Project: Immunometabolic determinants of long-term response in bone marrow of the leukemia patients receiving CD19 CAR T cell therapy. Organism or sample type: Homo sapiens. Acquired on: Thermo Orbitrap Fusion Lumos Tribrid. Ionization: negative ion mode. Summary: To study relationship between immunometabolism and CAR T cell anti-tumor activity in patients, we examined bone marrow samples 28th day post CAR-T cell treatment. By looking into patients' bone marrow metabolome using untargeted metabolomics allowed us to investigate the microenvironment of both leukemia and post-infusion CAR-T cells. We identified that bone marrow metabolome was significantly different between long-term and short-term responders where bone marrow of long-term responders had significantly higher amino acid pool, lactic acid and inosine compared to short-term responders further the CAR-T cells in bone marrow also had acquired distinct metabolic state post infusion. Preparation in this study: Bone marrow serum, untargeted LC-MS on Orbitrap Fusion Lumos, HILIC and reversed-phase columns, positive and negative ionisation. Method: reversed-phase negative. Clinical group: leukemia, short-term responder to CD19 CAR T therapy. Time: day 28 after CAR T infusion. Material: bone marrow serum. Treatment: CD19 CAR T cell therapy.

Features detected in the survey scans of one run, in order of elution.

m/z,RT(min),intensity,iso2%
591.0484,12.02,2.8e5,-
395.0328,12.02,2.8e5,-
216.9895,12.02,2.5e5,-
675.0463,12.02,2.5e5,-
562.9959,12.02,2.4e5,-
742.5398,12.03,3.2e5,-
852.5761,12.03,3.2e5,-
637.0336,12.03,3.0e5,-
158.9875,12.03,2.9e5,-
174.9988,12.03,2.9e5,-
438.9837,12.04,2.3e5,-
541.0508,12.04,2.2e5,-
243.0061,12.06,2.8e5,-
515.0337,12.06,2.3e5,-
589.0130,12.07,2.5e5,-
617.4770,12.08,6.5e5,-
587.0363,12.08,2.5e5,-
286.9762,12.09,2.9e5,-
493.0496,12.09,2.6e5,-
375.0262,12.09,2.6e5,-
641.0457,12.09,2.5e5,-
200.8589,12.09,2.4e5,-
693.0364,12.11,3.1e5,-
157.0507,12.11,2.9e5,-
132.8678,12.11,2.3e5,-
435.9580,12.12,3.4e5,-
555.4422,12.14,3.9e5,-
443.0335,12.16,4.3e5,-
599.0157,12.16,3.1e5,-
609.0185,12.16,3.0e5,-
562.9958,12.16,2.8e5,-
456.0177,12.16,2.5e5,-
521.4213,12.16,2.5e5,-
503.0341,12.17,2.8e5,-
455.0336,12.17,2.7e5,-
508.9869,12.17,2.3e5,-
322.9771,12.18,3.2e5,-
679.0215,12.18,2.9e5,-
174.9988,12.18,2.7e5,-
380.9798,12.18,2.5e5,-
597.0559,12.18,2.4e5,-
625.0132,12.20,3.1e5,-
553.0320,12.20,2.7e5,-
375.0262,12.20,2.7e5,-
277.0099,12.20,2.3e5,-
657.0190,12.21,3.0e5,-
525.0374,12.21,2.8e5,-
215.0924,12.22,2.4e5,-
515.0336,12.22,2.4e5,-
625.0503,12.24,2.7e5,-
675.0467,12.25,3.3e5,-
529.4264,12.25,2.8e5,-
709.0330,12.25,2.7e5,-
462.9843,12.25,2.5e5,-
575.0537,12.26,2.9e5,-
308.9789,12.26,2.3e5,-
635.0168,12.27,3.0e5,-
312.8365,12.28,2.6e5,-
310.8387,12.28,2.5e5,-
216.9894,12.28,2.3e5,-
263.0123,12.29,2.6e5,-
277.1444,12.30,1.2e6,-
342.9828,12.30,8.0e5,-
411.3848,12.30,7.8e5,-
583.0213,12.30,3.8e5,-
372.9743,12.30,3.6e5,-
691.0430,12.30,2.8e5,-
297.0169,12.30,2.6e5,-
484.0123,12.30,2.5e5,-
395.0329,12.30,2.2e5,-
667.0236,12.33,3.4e5,-
621.0389,12.33,3.1e5,-
579.0091,12.33,3.0e5,-
805.5786,12.33,2.4e5,-
575.4685,12.34,7.9e5,-
549.4529,12.34,3.5e5,-
495.4422,12.34,3.1e5,-
441.0362,12.34,2.9e5,-
516.0184,12.35,2.9e5,-
277.0100,12.35,2.8e5,-
158.9875,12.35,2.6e5,-
665.0431,12.37,3.0e5,-
641.0462,12.37,2.8e5,-
375.0259,12.38,2.2e5,-
671.0355,12.39,3.1e5,-
591.3908,12.39,2.7e5,-
174.9988,12.40,2.6e5,-
637.0343,12.42,3.6e5,-
631.0421,12.42,3.6e5,-
423.0270,12.42,2.7e5,-
286.9761,12.43,7.7e5,-
196.9844,12.43,2.6e5,-
679.0217,12.43,2.3e5,-
243.0062,12.46,2.7e5,-
472.9870,12.47,2.9e5,-
310.9774,12.48,5.8e5,-
224.9966,12.48,3.8e5,-
375.0259,12.48,3.4e5,-
296.9800,12.48,2.7e5,-
308.9789,12.48,2.7e5,-
